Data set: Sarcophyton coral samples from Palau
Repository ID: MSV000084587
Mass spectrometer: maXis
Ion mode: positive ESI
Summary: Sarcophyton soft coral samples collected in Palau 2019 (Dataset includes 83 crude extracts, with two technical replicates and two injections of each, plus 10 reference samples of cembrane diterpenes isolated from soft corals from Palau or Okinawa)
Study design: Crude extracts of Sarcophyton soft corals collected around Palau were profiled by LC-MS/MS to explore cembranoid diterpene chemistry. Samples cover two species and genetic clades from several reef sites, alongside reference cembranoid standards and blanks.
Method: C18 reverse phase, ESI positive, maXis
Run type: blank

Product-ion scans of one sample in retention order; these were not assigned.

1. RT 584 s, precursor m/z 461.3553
Mass,norm. int.
461.3565,1000
459.4149,36
459.3169,34
405.1854,28
299.0524,34
226.9322,44
203.0825,28
193.0637,27
184.8673,53
113.0277,28
90.9440,121
82.9096,36
80.9133,30

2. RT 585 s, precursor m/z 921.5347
Mass,norm. int.
921.5328,156
919.5446,70
918.5437,84
906.5284,43
905.5310,72
904.5296,63
903.5192,108
831.5338,38
646.2356,71
645.2322,143
644.2323,200
643.2323,428
642.2290,103
629.2200,39
628.2244,83
627.2218,358
626.2263,464
625.2211,1000
593.1913,85
583.2035,61
565.1963,43
305.9672,130

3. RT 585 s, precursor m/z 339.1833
Mass,norm. int.
337.1902,611
296.3218,1000
281.2426,493
218.8500,465
204.0416,465
200.8445,646
171.9786,507
102.0358,479
85.0647,500

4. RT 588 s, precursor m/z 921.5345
Mass,norm. int.
921.5389,68
919.5522,60
918.6944,46
918.5576,67
905.5219,41
904.5261,75
903.5268,91
645.2303,126
644.2325,159
643.2321,411
642.2249,58
628.2297,76
627.2212,317
626.2242,343
625.2228,1000
594.1981,43
593.1924,53
583.2081,65
566.2076,46
565.2025,35
305.9732,65
284.7997,32

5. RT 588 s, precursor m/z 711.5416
Mass,norm. int.
711.5417,1000
709.4846,16
709.3773,9
709.1498,14
708.4633,11
708.1794,11
647.4200,10
607.3876,8
552.3333,8
495.2636,9
439.2352,9
429.2767,16
421.2436,10
352.7913,11
327.2202,8
304.9684,8
289.1658,8
265.0826,8
226.9374,10
200.9311,9
184.8674,18
123.0898,10

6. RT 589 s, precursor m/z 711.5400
Mass,norm. int.
711.5394,1000
709.5102,9
709.4644,15
663.4641,14
644.9753,7
608.3912,8
607.3917,8
546.2337,8
495.2693,10
439.2069,10
429.2660,14
352.7924,9
341.1987,10
325.2654,13
286.8031,7
284.8005,16
217.0282,9
184.8683,11
158.9423,8
107.9394,8
90.9419,12
80.9143,9

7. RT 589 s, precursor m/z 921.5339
Mass,norm. int.
921.5334,145
919.5494,43
918.5549,102
905.5256,81
904.5339,101
903.5270,108
645.2302,142
644.2351,214
643.2313,534
642.2243,97
629.2277,33
628.2206,107
627.2219,382
626.2219,429
625.2214,1000
595.2024,33
594.1970,37
593.1924,70
583.2150,36
567.1967,35
565.2007,39
305.9687,97

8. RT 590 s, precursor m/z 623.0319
Mass,norm. int.
623.0308,1000
558.0155,302
541.0081,107
540.0040,866
477.9844,363
475.9882,200
457.9777,61
455.9822,173
415.9654,119
413.9698,139
395.9579,41
393.9627,202
353.9474,47
351.9517,80
333.9393,50
331.9423,75
289.9299,50

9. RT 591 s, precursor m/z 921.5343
Mass,norm. int.
921.5395,145
919.5699,71
919.5270,52
918.5369,89
917.6817,43
905.5125,65
904.5285,105
903.5239,133
646.2280,79
645.2339,149
644.2354,192
643.2344,497
642.2224,102
628.2255,100
627.2176,400
626.2266,443
625.2222,1000
595.1885,35
593.1921,70
583.2029,73
451.2506,40
305.9670,113

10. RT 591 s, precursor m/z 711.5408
Mass,norm. int.
711.5405,1000
709.5225,20
709.1620,25
708.1709,23
663.4506,35
608.4006,31
607.3956,40
495.2611,42
429.2787,27
353.1438,23
349.1568,23
339.2817,20
310.8228,20
291.1019,20
289.1728,21
280.0776,20
279.0702,33
235.0763,21
226.9335,29
209.0592,22
200.9342,41
184.8694,30

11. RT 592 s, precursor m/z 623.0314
Mass,norm. int.
623.0316,1000
559.0166,44
558.0137,263
541.0056,106
540.0045,901
478.9861,46
477.9850,347
475.9904,215
457.9762,55
455.9812,188
415.9646,122
413.9695,132
395.9605,51
393.9632,198
353.9467,38
351.9504,82
333.9390,46
331.9427,110
329.9483,38
290.9154,41
289.9299,59
125.9632,38

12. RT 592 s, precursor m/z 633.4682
Mass,norm. int.
633.4694,1000
631.5732,15
631.5197,14
631.4324,12
630.5032,9
591.4200,9
523.3195,29
522.3045,12
521.3003,27
354.2310,18
353.2171,62
327.2209,15
303.2648,9
303.2172,8
296.1784,13
295.1771,24
284.8072,9
226.9347,15
184.8644,9
151.0493,8

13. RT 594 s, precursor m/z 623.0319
Mass,norm. int.
623.0313,1000
558.0159,309
541.0062,113
540.0037,963
478.9813,43
477.9859,380
475.9890,218
457.9773,66
455.9832,202
415.9662,137
413.9706,171
395.9577,41
393.9630,209
351.9497,90
331.9435,115
329.9472,48
290.9140,44
289.9301,64
287.9356,41
269.9230,48

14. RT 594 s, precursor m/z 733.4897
Mass,norm. int.
733.4876,1000
731.5304,87
730.5262,227
674.4686,70
673.4642,158
621.3623,53
617.4017,32
561.3405,48
384.3622,35
383.3579,55
353.1465,34
325.2622,33
321.3020,42
297.0835,94
280.0756,39
279.0735,149
261.0568,36
251.0769,40
239.0739,35
207.0778,35
149.1068,34
135.0892,41

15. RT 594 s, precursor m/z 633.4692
Mass,norm. int.
633.4688,1000
631.6082,33
631.4792,50
630.5844,23
521.3077,84
493.2617,21
444.3684,19
425.2191,20
409.1741,39
377.2827,18
359.2219,20
354.2241,18
353.2238,96
337.1658,26
295.1764,25
282.8049,23
271.1940,18
216.9054,19
184.8679,18
165.0242,20
158.9406,23
123.0125,20

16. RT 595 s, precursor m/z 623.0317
Mass,norm. int.
623.0321,998
559.0189,43
558.0149,309
541.0049,114
540.0038,1000
477.9855,389
475.9902,235
457.9773,55
455.9823,186
415.9652,121
413.9693,165
395.9602,44
393.9624,234
353.9441,46
351.9514,69
331.9438,121
291.9269,42
289.9317,78

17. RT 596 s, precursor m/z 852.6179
Mass,norm. int.
850.7195,73
850.6712,44
849.7440,119
848.7112,65
669.6093,188
668.6082,493
667.6050,1000
666.5820,33
665.5908,60
651.5944,37
429.3105,38
428.3108,59
425.2943,71
416.3152,35
415.3201,52
384.3663,28
327.3096,34
289.1629,34
184.0517,271
128.1162,96
85.0675,65
71.0502,49

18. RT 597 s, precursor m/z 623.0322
Mass,norm. int.
623.0319,1000
558.0137,249
541.0060,82
540.0035,789
478.9838,41
477.9846,288
475.9885,164
457.9798,50
455.9826,132
415.9655,105
413.9708,100
393.9635,167
353.9458,49
351.9490,58
331.9415,93
289.9282,50

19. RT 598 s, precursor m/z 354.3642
Mass,norm. int.
354.3634,1000
352.2025,27
310.3325,40
80.9154,29
71.0490,29

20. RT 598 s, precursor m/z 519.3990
Mass,norm. int.
519.4003,1000
517.4697,12
517.3492,30
500.4730,27
477.3618,12
389.2972,18
355.1869,12
325.0861,12
280.2492,22
268.2832,17
238.1336,16
237.1289,167
230.0339,15
226.9377,15
221.1283,14
190.8821,17
184.8671,26
179.0819,12
158.9413,19
137.0292,14
90.9439,15

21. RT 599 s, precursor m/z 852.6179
Mass,norm. int.
850.7307,209
850.6908,119
850.5713,60
849.7125,111
848.7225,80
794.6087,43
670.6094,42
669.6100,93
668.6074,584
667.6038,1000
665.5886,45
429.3152,56
428.3147,59
425.2948,62
415.3193,69
374.1541,71
327.3127,43
289.1597,49
185.0552,43
184.0523,348
128.1161,62
85.0677,88

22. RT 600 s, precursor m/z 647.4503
Mass,norm. int.
647.4506,1000
591.3859,14
588.4340,8
587.4246,12
537.3396,26
536.3272,53
535.3231,179
520.5128,9
502.4909,13
481.2122,7
475.2947,9
424.1989,9
423.1898,24
405.1851,15
365.1867,11
280.2484,9
264.2475,7
229.0532,15
216.9016,7
213.0517,6
211.0420,14
193.0296,11

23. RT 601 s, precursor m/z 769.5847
Mass,norm. int.
769.5825,1000
767.6130,22
767.5699,22
766.5688,37
710.5344,14
709.5059,17
708.5118,20
707.4938,26
437.1814,21
387.2208,14
347.1458,16
307.0770,14
226.9274,12
185.0607,14
184.0521,574
146.9569,31
124.9705,15

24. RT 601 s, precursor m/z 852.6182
Mass,norm. int.
852.6276,52
850.7188,206
850.6688,108
849.7245,184
848.7186,65
670.6057,74
669.6075,89
668.6111,617
667.6027,1000
666.6054,71
665.5866,77
651.5830,82
650.5864,70
428.3069,134
415.3114,54
374.1505,65
353.1534,57
309.3031,53
185.0546,84
184.0518,615
128.1145,105
127.1207,57

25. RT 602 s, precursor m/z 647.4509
Mass,norm. int.
647.4502,1000
645.5139,7
644.4907,6
591.3834,9
589.4373,17
537.3358,36
536.3262,61
535.3226,163
522.5148,7
521.5103,6
520.5046,10
502.4938,10
479.2595,23
424.1893,6
423.1927,43
280.2460,9
213.0570,21
211.0404,11
195.0450,8
169.0627,6
167.0478,6
80.9136,6

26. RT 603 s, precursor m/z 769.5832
Mass,norm. int.
769.5816,900
767.5764,35
766.5717,21
766.4899,22
709.5114,90
707.5042,40
703.4640,23
666.5289,23
605.5463,35
389.2494,28
387.2447,21
382.2222,33
381.2203,25
371.2422,30
307.0704,32
251.1090,20
251.0769,112
226.9311,36
185.0540,32
184.0518,1000
163.1252,21
146.9552,26

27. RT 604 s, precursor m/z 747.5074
Mass,norm. int.
747.5048,1000
745.5449,120
744.5430,212
744.0581,43
689.5021,21
688.5001,39
687.4846,122
635.3818,44
576.3734,20
575.3531,48
463.2281,29
403.2050,24
308.1350,23
269.0867,93
252.0805,50
251.0760,285
233.0637,38
223.0778,20
205.0668,77
185.0536,33
184.0515,498
109.0710,19

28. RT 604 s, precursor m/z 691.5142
Mass,norm. int.
691.5135,1000
689.4978,13
689.4557,13
688.5815,6
688.5330,9
673.5649,7
411.2662,47
373.1916,8
357.1931,8
355.1772,13
353.2148,6
293.0902,6
284.8068,6
263.1204,7
255.1056,7
226.9348,7
205.0207,6
191.8763,7
190.8803,7
179.1264,8

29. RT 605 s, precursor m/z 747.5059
Mass,norm. int.
747.5056,1000
745.5474,268
744.5413,442
744.0478,49
688.4844,70
687.4838,156
685.5245,63
684.5148,46
635.3793,72
632.4135,40
576.3537,37
575.3549,59
572.3906,41
383.3609,32
308.1359,45
270.0908,42
269.0875,204
252.0779,42
251.0760,263
233.0638,45
205.0671,60
184.0519,558

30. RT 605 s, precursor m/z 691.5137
Mass,norm. int.
691.5131,1000
689.5352,47
688.5818,20
688.0112,26
411.2698,57
387.1586,22
371.1628,18
355.1694,34
284.8027,19
282.2758,20
216.9018,25
190.8815,109
80.9126,22

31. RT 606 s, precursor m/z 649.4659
Mass,norm. int.
649.4631,325
647.4506,1000
589.4415,48
588.4243,45
587.4265,61
538.3366,20
537.3353,68
536.3317,65
535.3245,185
477.3073,25
475.3008,32
474.2891,37
423.1882,49
365.1823,23
363.1668,43
343.2149,22
325.2069,34
213.0537,36
211.0426,63
158.9413,29

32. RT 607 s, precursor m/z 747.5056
Mass,norm. int.
747.5052,1000
745.5428,178
744.5408,327
744.0573,25
688.4860,67
687.4820,135
685.5201,28
684.5178,57
635.3737,37
627.4596,21
576.3564,25
575.3569,67
572.3881,22
383.3602,24
308.1387,32
270.0922,42
269.0876,284
252.0833,19
251.0756,210
233.0642,88
223.0762,33
184.0520,285

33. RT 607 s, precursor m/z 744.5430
Mass,norm. int.
744.5402,1000
742.5942,54
742.5255,283
688.4863,81
687.4827,370
684.5272,159
635.3792,57
632.4116,96
627.4589,68
575.3538,93
515.3312,64
308.1346,86
270.0931,76
269.0869,643
252.0796,87
251.0752,557
233.0632,151
223.0793,68
205.0674,76
187.0556,84
185.0557,56
184.0526,583

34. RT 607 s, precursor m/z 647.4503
Mass,norm. int.
647.4514,1000
645.4319,57
591.4156,25
589.4392,28
588.4326,27
587.4290,106
536.3227,88
535.3234,193
520.4973,29
502.5015,68
477.3079,39
475.2926,104
474.2898,67
423.1977,51
363.1626,39
329.1422,28
311.1354,32
216.9003,31
211.0423,154
207.1153,33
90.9473,31
82.9093,27

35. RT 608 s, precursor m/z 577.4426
Mass,norm. int.
577.4426,1000
536.3930,6
535.3978,20
296.1783,21
295.1754,112
253.1273,8
237.1291,18

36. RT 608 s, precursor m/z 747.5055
Mass,norm. int.
747.5053,1000
745.5427,406
745.0610,52
744.5399,954
744.0522,116
689.5064,42
688.4871,49
687.4789,102
685.5170,48
684.5193,106
635.3830,49
632.4130,68
576.3613,41
572.3843,57
383.3618,67
308.1381,79
269.0843,164
251.0756,506
233.0647,55
205.0641,47
185.0568,41
184.0519,589

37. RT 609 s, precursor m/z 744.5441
Mass,norm. int.
744.5404,1000
742.5263,193
741.5785,36
688.4850,32
687.4844,118
685.5211,44
684.5179,109
635.3748,43
632.4145,47
575.3576,42
572.3862,42
383.3589,30
369.3423,33
311.0997,32
309.1408,34
308.1370,59
269.0866,95
252.0780,36
251.0751,363
233.0656,63
205.0662,95
184.0519,500

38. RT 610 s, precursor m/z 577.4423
Mass,norm. int.
577.4421,1000
575.4265,33
575.3195,13
536.4115,12
535.4018,38
437.1989,16
352.3811,15
333.2089,12
324.3534,15
303.1546,11
296.3226,13
295.1752,94
295.1032,11
237.1299,23
216.8983,10
209.0700,12
158.9434,14
137.1042,14

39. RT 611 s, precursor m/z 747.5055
Mass,norm. int.
747.5052,853
745.5443,590
745.0456,53
744.5435,1000
744.0485,94
688.5012,79
687.4881,161
685.5293,61
684.5150,141
633.4245,50
632.4138,78
572.3891,66
383.3610,90
308.1398,68
279.0720,45
269.0879,132
252.0769,97
251.0761,652
233.0638,146
205.0683,43
185.0549,41
184.0518,814

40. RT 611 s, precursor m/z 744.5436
Mass,norm. int.
744.5422,1000
742.5197,141
741.5783,103
688.5124,39
687.4863,61
685.5318,46
684.5197,95
633.4269,40
632.4058,36
576.5048,40
383.3553,52
381.2222,36
369.3366,32
348.2531,32
308.1389,56
269.0887,121
252.0775,57
251.0749,585
233.0621,99
207.0822,32
205.0670,117
184.0512,688

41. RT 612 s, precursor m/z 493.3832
Mass,norm. int.
493.3820,1000
491.2770,20
490.3102,12
383.2614,12
382.2543,134
381.2509,537
357.1894,15
354.8013,14
326.2059,12
325.2009,38
300.3122,37
271.1178,12
270.1249,14
269.1212,130
267.1127,11
242.8299,19
223.1083,14
184.8669,12
181.0583,12
158.9394,13
97.0309,16
90.9445,26

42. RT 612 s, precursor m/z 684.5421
Mass,norm. int.
684.5497,72
682.2737,40
681.4889,43
467.3187,35
456.3165,39
355.2060,98
283.1342,32
264.1085,151
244.0742,39
243.0686,184
235.1127,45
226.0615,126
225.0575,1000
207.0465,230
203.0447,33
189.0359,38
184.8680,50
179.0497,180
161.0374,44
133.0352,38
132.9595,36
123.0129,32

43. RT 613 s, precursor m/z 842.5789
Mass,norm. int.
842.5809,1000
840.5997,20
785.5505,27
784.5679,17
783.5691,70
782.5544,125
761.6098,29
730.4542,36
722.5346,18
364.1681,66
347.1593,49
346.1554,129
339.1875,17
329.1482,20
328.1413,43
318.1566,29
301.1523,17
300.1468,44
282.1351,26
234.0633,16
226.9406,19
184.0521,19

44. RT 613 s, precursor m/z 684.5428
Mass,norm. int.
684.5420,63
681.5755,50
681.5308,47
681.3409,52
681.2723,42
520.0668,55
355.2059,90
337.1931,67
267.0894,45
264.1082,182
243.0700,138
227.0684,53
226.0624,121
225.0576,1000
208.0490,93
207.0427,150
189.0369,77
180.0501,52
163.0519,61
161.0369,64
105.0394,51
90.9440,41

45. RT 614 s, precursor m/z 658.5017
Mass,norm. int.
658.5026,1000
656.4847,66
602.4464,43
601.4451,201
550.3452,36
549.3408,136
547.3800,77
546.3738,195
490.3209,36
489.3133,127
437.2101,35
435.2533,21
434.2458,46
377.1878,40
243.0683,28
226.0629,28
225.0581,471
208.0526,20
207.0467,124
189.0347,21
179.0488,44
161.0375,36

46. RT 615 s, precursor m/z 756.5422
Mass,norm. int.
756.5409,1000
698.5223,12
697.5244,32
696.5219,102
666.4196,13
654.4269,26
645.4146,19
644.4111,59
585.3951,26
584.3903,77
472.2607,18
383.3532,12
321.1445,35
320.1381,203
317.1614,20
302.1261,32
292.1418,16
274.1307,43
256.1188,24
246.1358,12
184.0522,32
147.0932,14

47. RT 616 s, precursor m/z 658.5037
Mass,norm. int.
658.5051,1000
656.4883,164
602.4448,82
601.4447,170
550.3401,80
549.3368,279
548.3805,43
547.3731,89
546.3770,221
544.3561,34
490.3197,34
489.3166,134
437.2059,63
434.2435,79
377.1852,80
337.1925,43
243.0693,33
226.0596,50
225.0577,508
207.0432,96
179.0493,41
161.0363,52

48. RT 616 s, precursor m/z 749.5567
Mass,norm. int.
749.5551,1000
747.5015,83
746.6172,23
746.5339,36
689.5160,25
688.5112,43
666.5262,26
576.3853,21
469.3119,28
384.3642,19
383.3600,59
343.2102,18
320.1410,55
269.0839,20
252.0799,25
251.0771,38
243.9226,17
200.0746,17
185.0544,28
184.0514,137
158.9399,33
147.0926,28

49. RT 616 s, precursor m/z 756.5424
Mass,norm. int.
756.5422,1000
698.5146,16
697.5247,43
696.5198,125
645.4224,31
644.4116,69
585.3957,28
584.3896,49
532.2878,17
501.3166,18
472.2705,15
321.1420,28
320.1379,149
302.1250,27
293.1515,12
292.1381,16
274.1287,44
256.1199,13
255.1938,13
246.1371,12
228.1177,27
184.0496,28

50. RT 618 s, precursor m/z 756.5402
Mass,norm. int.
756.5413,1000
754.6245,17
697.5249,37
696.5204,65
645.4124,18
644.4146,63
585.3919,13
584.3937,54
472.2687,14
409.3763,21
387.2456,15
383.3551,25
349.2632,13
338.1496,13
321.1458,24
320.1375,115
302.1242,31
274.1277,17
256.1161,25
246.1318,17
175.1251,17
95.0517,14

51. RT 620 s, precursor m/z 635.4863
Mass,norm. int.
635.4871,1000
633.1499,6
593.4413,13
354.2227,18
353.2210,86
295.1760,17

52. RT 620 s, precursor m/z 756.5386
Mass,norm. int.
756.5378,1000
754.6167,24
698.5270,30
697.5198,41
696.5247,50
644.4131,46
584.3862,21
383.3555,62
349.1840,16
337.1505,25
321.1466,19
320.1355,79
311.2585,16
273.2203,17
265.1009,19
257.2121,19
226.9370,27
184.0525,84
159.0929,18
97.0684,30
95.0544,17
90.9448,19

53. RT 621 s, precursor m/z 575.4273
Mass,norm. int.
575.4266,1000
573.4771,7
573.4065,6
572.5141,9
465.3120,12
464.3005,85
463.2977,210
437.1840,7
352.1702,10
351.1681,40
333.1567,9
239.0348,6

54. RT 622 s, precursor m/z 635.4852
Mass,norm. int.
635.4856,1000
633.4565,91
633.4025,30
633.1459,99
632.5381,30
576.4311,193
575.4285,481
463.2930,47
437.1946,30
356.3462,30
355.2106,26
311.2906,31
209.0576,39
204.0390,31
195.0406,26
181.0634,37
158.9424,29

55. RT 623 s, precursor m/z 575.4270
Mass,norm. int.
575.4270,1000
573.4887,8
465.3061,16
464.3004,63
463.2977,266
351.1685,46
204.0431,6

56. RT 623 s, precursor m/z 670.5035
Mass,norm. int.
670.5032,1000
668.5171,24
668.3423,6
667.6078,7
667.5079,18
667.3707,6
629.3732,7
605.5416,14
563.3474,14
560.3760,22
559.3775,90
558.3749,183
447.2464,19
446.2430,73
429.3543,8
428.2386,11
355.1768,7
334.1148,6
282.0842,6
267.0709,6
179.0811,6
123.0094,6

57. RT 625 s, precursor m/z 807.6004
Mass,norm. int.
807.5997,1000
805.7107,15
805.6008,11
805.5591,8
805.4494,10
804.6736,22
677.5694,10
676.5659,9
610.5720,8
527.3506,16
420.7794,8
383.3628,25
367.3353,8
361.2715,8
216.9056,20
210.1644,22
204.0487,10
200.9327,9
154.0939,10
147.0913,10
97.0681,10

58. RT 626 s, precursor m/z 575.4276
Mass,norm. int.
575.4258,1000
573.5000,93
573.4047,53
572.5181,34
465.3088,26
464.3077,75
463.2984,335
437.1881,82
352.1755,28
351.1676,86
339.1837,37
333.1549,32
297.1913,71
253.0229,28
218.9071,24
204.0424,40
181.0633,26
158.9386,75
107.9372,38
80.9122,48

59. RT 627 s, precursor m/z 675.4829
Mass,norm. int.
675.4822,1000
673.5404,94
673.4490,25
672.5028,32
608.4171,30
606.5577,67
605.5510,68
564.3580,68
563.3588,154
515.4767,27
451.2231,30
437.1999,50
381.3471,25
373.1913,25
357.1898,37
277.1652,27
216.9058,38
200.9358,28
165.0659,27
161.1087,30
123.0847,27

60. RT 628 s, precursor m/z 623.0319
Mass,norm. int.
623.0312,1000
602.0215,48
559.0198,42
558.0151,312
541.0063,81
540.0044,814
477.9846,378
475.9894,142
455.9810,163
415.9666,137
413.9692,78
393.9600,160
353.9461,43
351.9459,67
333.9411,40
331.9410,104
291.9246,38
290.9182,45
289.9286,52

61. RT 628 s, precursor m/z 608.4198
Mass,norm. int.
608.4229,1000
606.6155,59
606.3102,59
606.1784,58
605.5438,143
605.4303,88
605.3925,106
593.6006,128
377.2577,58
352.3846,180
339.1709,55
299.2902,92
296.3260,66
295.1469,103
223.0662,57
195.0840,107
124.0571,66

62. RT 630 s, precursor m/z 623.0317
Mass,norm. int.
623.0325,1000
558.0131,234
541.0092,86
540.0046,747
477.9856,301
475.9910,121
457.9749,64
455.9831,114
415.9647,60
413.9702,127
393.9631,129
351.9563,35
331.9442,95
290.9142,36
289.9311,55
269.9242,40

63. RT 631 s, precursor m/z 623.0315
Mass,norm. int.
623.0333,1000
558.0138,240
541.0101,100
540.0034,793
477.9848,359
475.9888,153
457.9765,44
455.9826,187
415.9675,76
413.9688,129
393.9633,187
373.9542,39
353.9452,48
351.9497,67
333.9404,37
331.9441,96
291.9229,40
289.9302,56
269.9205,39
125.9624,46
